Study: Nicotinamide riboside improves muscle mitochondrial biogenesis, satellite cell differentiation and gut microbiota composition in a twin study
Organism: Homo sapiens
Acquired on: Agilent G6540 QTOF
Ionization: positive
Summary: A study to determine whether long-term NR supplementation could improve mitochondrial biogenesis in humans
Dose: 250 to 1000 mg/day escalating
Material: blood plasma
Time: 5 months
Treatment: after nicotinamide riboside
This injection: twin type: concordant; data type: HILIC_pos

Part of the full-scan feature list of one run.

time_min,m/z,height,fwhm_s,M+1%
11.89,169.089,6.7e2,5,-
11.89,429.340,6.5e2,25,-
11.89,243.135,6.4e2,15,-
11.89,629.503,6.2e2,4,-
11.89,208.169,5.4e2,3,-
11.89,306.278,4.7e2,8,-
11.89,453.345,4.0e2,4,-
11.90,228.229,5.8e2,8,-
11.90,410.349,4.6e2,12,-
11.90,245.197,4.6e2,4,-
11.90,396.353,4.5e2,4,-
11.90,408.329,4.1e2,3,-
11.91,111.055,5.4e2,9,-
11.91,364.308,5.1e2,4,-
11.91,466.373,4.3e2,13,-
11.91,150.076,3.9e2,10,-
11.92,285.298,1.2e3,29,-
11.92,312.160,5.7e2,5,-
11.93,243.207,1.0e3,9,-
11.93,200.165,6.2e2,7,-
11.93,440.357,4.9e2,5,-
11.94,325.202,7.2e2,32,-
11.94,498.402,4.7e2,9,-
11.94,349.295,3.7e2,13,-
11.94,96.044,3.7e2,4,-
11.95,366.375,7.7e2,5,-
11.95,300.202,6.4e2,19,-
11.95,396.333,4.5e2,5,-
11.95,341.133,3.9e2,6,-
11.95,149.072,3.7e2,4,-
11.97,229.200,1.1e3,9,-
11.97,149.022,4.5e2,17,-
11.97,396.358,4.3e2,6,-
11.97,208.168,4.1e2,5,-
11.97,300.224,3.7e2,5,-
11.98,298.046,4.3e2,2,-
11.98,629.498,3.9e2,9,-
11.99,285.300,1.2e3,5,-
11.99,675.676,1.0e3,29,-
11.99,181.169,7.7e2,7,-
11.99,211.143,6.5e2,12,-
11.99,133.078,5.2e2,4,-
11.99,235.132,4.1e2,7,-
11.99,382.324,4.0e2,4,-
11.99,392.345,3.7e2,13,-
12.00,356.075,5.8e2,2,-
12.00,170.127,3.8e2,6,-
12.01,367.375,4.8e2,10,-
12.01,645.497,4.6e2,57,-
12.02,364.306,7.4e2,11,-
12.02,110.060,5.3e2,10,-
12.02,437.375,3.8e2,10,-
12.03,680.516,5.0e2,6,-
12.03,169.131,4.6e2,6,-
12.03,498.423,4.1e2,4,-
12.03,508.545,4.0e2,19,-
12.03,240.173,3.8e2,4,-
12.03,252.205,3.7e2,2,-
12.04,256.176,5.8e2,7,-
12.04,240.200,3.9e2,12,-
12.04,170.153,3.9e2,7,-
12.04,223.987,3.8e2,9,-
12.04,341.356,3.8e2,8,-
12.05,363.310,1.1e3,59,-
12.05,133.076,5.6e2,9,-
12.05,224.132,5.5e2,12,-
12.05,198.159,5.4e2,4,-
12.05,211.146,5.0e2,6,-
12.05,198.185,5.0e2,6,-
12.06,257.221,8.1e2,5,-
12.06,157.169,5.5e2,10,-
12.06,218.078,4.8e2,9,-
12.06,172.169,4.4e2,9,-
12.06,294.253,4.0e2,5,-
12.07,290.285,5.8e2,9,-
12.07,226.122,5.6e2,6,-
12.07,352.320,5.4e2,9,-
12.07,267.233,4.4e2,5,-
12.07,294.213,4.1e2,6,-
12.08,210.159,5.4e2,17,-
12.08,312.157,4.8e2,11,-
12.08,214.253,3.9e2,9,-
12.09,496.340,5.5e2,26,-
12.09,392.341,4.2e2,5,-
12.10,305.266,5.4e2,9,-
12.10,484.402,5.2e2,9,-
12.10,169.086,4.4e2,3,-
12.11,139.050,6.9e2,29,-
12.11,163.130,6.2e2,8,-
12.11,645.504,5.6e2,3,-
12.11,123.056,5.4e2,23,-
12.11,225.194,3.7e2,11,-
12.12,243.210,6.9e2,11,-
12.12,280.239,6.1e2,11,-
12.12,153.103,5.3e2,4,-
12.12,183.107,5.1e2,3,-
12.12,251.155,5.1e2,15,-
12.12,299.304,3.8e2,4,-
12.12,466.371,3.7e2,7,-
12.13,107.070,6.0e2,5,-
12.13,131.082,5.9e2,4,-
12.13,572.456,5.8e2,19,-
12.13,498.402,5.1e2,8,-
12.13,343.297,4.9e2,7,-
12.13,703.543,4.0e2,7,-
12.13,144.138,3.9e2,7,-
12.14,372.278,6.0e2,6,-
12.14,234.096,5.6e2,20,-
12.14,272.259,4.3e2,5,-
12.14,211.141,3.7e2,4,-
12.15,337.328,9.0e2,20,-
12.15,629.506,4.6e2,5,-
12.16,213.144,9.7e2,18,-
12.16,237.234,7.9e2,12,-
12.16,422.352,5.7e2,12,-
12.16,142.122,5.5e2,28,-
12.16,167.118,5.0e2,10,-
12.16,242.174,4.6e2,5,-
12.16,746.562,4.5e2,30,-
12.16,156.138,4.3e2,7,-
12.16,298.048,4.2e2,6,-
12.16,437.370,4.1e2,6,-
12.17,251.186,7.4e2,22,-
12.17,283.175,6.4e2,12,-
12.17,298.045,4.6e2,13,-
12.17,542.428,4.5e2,6,-
12.17,396.329,4.4e2,6,-
12.17,392.292,3.7e2,4,-
12.18,245.194,7.6e2,11,-
12.18,410.346,6.4e2,12,-
12.19,285.300,1.1e3,4,-
12.19,363.311,8.3e2,10,-
12.19,453.342,5.8e2,8,-
12.19,240.195,5.8e2,5,-
12.19,279.161,4.7e2,24,-
12.20,208.134,4.8e2,13,-
12.20,172.170,4.5e2,16,-
12.20,197.128,4.4e2,9,-
12.20,341.357,4.2e2,9,-
12.20,288.254,4.0e2,20,-
12.21,208.170,6.3e2,9,-
12.21,151.128,3.9e2,6,-
12.21,164.032,3.7e2,6,-
12.22,172.097,7.3e2,10,-
12.22,168.121,6.9e2,9,-
12.22,238.191,6.2e2,5,-
12.22,211.143,5.6e2,6,-
12.22,74.096,4.2e2,8,-
12.22,308.116,4.1e2,6,-
12.22,147.091,3.9e2,6,-
12.22,251.183,3.8e2,6,-
12.22,356.078,3.7e2,4,-
12.23,185.164,5.3e2,12,-
12.23,169.130,5.2e2,8,-
12.24,206.191,5.9e2,5,-
12.24,498.402,5.2e2,7,-
12.24,290.286,4.7e2,7,-
12.24,367.376,4.3e2,5,-
12.25,200.202,4.8e2,4,-
12.25,172.132,4.7e2,9,-
12.25,178.123,4.1e2,11,-
12.27,312.161,5.7e2,13,-
12.27,572.458,3.9e2,7,-
12.28,528.431,6.4e2,18,-
12.28,484.382,5.3e2,11,-
12.28,121.088,4.7e2,12,-
12.29,142.095,4.3e2,7,-
12.30,272.259,7.8e2,10,-
12.30,398.373,5.3e2,11,-
12.30,141.101,5.3e2,13,-
12.30,297.243,5.1e2,16,-
12.30,133.103,4.8e2,9,-
12.31,230.175,6.1e2,35,-
12.31,272.231,6.0e2,6,-
12.31,313.330,4.8e2,12,-
12.31,295.228,4.2e2,8,-
12.31,703.535,4.1e2,6,-
12.31,352.323,4.1e2,9,-
12.32,164.143,5.2e2,17,-
12.33,256.228,5.8e2,9,-
12.33,410.351,5.6e2,10,-
12.34,372.347,5.4e2,7,-
12.34,121.090,4.1e2,9,-
12.34,147.093,3.7e2,6,-
12.35,557.445,9.9e2,20,-
12.35,356.076,4.8e2,7,-
12.35,245.197,4.7e2,6,-
12.35,123.056,4.4e2,6,-
12.35,344.228,4.1e2,16,-
12.35,364.142,4.0e2,14,-
12.36,408.331,5.0e2,10,-
12.36,238.189,4.4e2,7,-
12.36,379.324,4.1e2,12,-
12.36,149.023,4.1e2,10,-
12.37,369.347,5.6e2,12,-
12.37,218.077,3.8e2,7,-
12.38,268.229,5.6e2,5,-
12.38,484.407,4.6e2,6,-
12.39,213.145,6.9e2,8,-
12.39,167.117,5.3e2,11,-
12.40,214.254,4.5e2,6,-
12.40,340.281,3.8e2,7,-
12.42,183.146,5.0e2,4,-
12.42,498.402,5.0e2,4,-
12.44,604.386,8.7e2,2,-
12.44,394.317,3.7e2,10,-
12.45,226.124,5.0e2,5,-
12.46,716.551,4.5e2,26,-
